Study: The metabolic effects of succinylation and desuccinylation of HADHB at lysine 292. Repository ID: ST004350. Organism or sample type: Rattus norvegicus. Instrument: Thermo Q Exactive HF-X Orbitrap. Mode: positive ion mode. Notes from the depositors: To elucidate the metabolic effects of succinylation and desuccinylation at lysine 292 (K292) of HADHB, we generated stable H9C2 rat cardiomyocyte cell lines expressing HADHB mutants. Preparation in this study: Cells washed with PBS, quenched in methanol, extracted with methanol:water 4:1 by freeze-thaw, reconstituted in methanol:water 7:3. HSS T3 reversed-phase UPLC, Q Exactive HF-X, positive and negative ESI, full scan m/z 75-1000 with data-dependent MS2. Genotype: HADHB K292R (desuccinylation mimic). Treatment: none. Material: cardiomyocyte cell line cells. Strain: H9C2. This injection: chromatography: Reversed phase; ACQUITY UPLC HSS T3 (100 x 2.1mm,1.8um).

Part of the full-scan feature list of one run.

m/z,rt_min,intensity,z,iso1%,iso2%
80.050,0.14,9.9e6,-,-,-
111.523,0.27,1.8e6,-,-,-
80.050,0.28,9.8e6,-,-,-
85.077,0.28,3.9e6,-,-,-
101.072,0.28,2.3e6,-,-,-
85.077,0.37,3.1e6,-,-,-
85.051,0.38,8.5e5,-,-,-
81.070,0.45,2.8e6,-,-,-
80.050,0.50,1.0e7,-,-,-
80.050,0.55,1.0e7,-,-,-
82.538,0.58,6.9e6,-,-,-
123.041,0.58,4.3e6,-,-,-
142.035,0.58,2.6e6,-,-,-
184.046,0.58,2.3e6,-,-,-
94.546,0.58,2.1e6,-,-,-
100.025,0.58,1.3e6,-,-,-
237.673,0.58,1.3e6,-,-,-
199.999,0.58,1.2e6,-,-,-
234.182,0.58,1.2e6,-,-,-
138.108,0.58,1.2e6,-,-,-
391.675,0.58,8.0e5,-,-,-
229.099,0.60,1.1e7,3,34,-
132.077,0.60,7.8e6,-,-,-
306.137,0.60,6.7e6,3,34,-
377.677,0.60,5.0e6,2,34,-
158.785,0.60,4.6e6,3,22,-
458.706,0.60,4.6e6,2,32,-
110.522,0.60,4.1e6,-,-,-
343.144,0.60,4.0e6,2,45,-
109.023,0.60,3.3e6,-,-,-
109.597,0.60,2.9e6,-,-,-
153.979,0.60,2.9e6,-,-,-
95.044,0.60,2.8e6,-,-,-
300.646,0.60,2.7e6,-,-,-
156.978,0.60,2.0e6,-,-,-
85.085,0.60,1.7e6,-,-,-
215.011,0.60,1.5e6,-,-,-
196.122,0.60,1.3e6,-,-,-
117.594,0.60,1.2e6,-,-,-
158.166,0.60,1.2e6,-,-,-
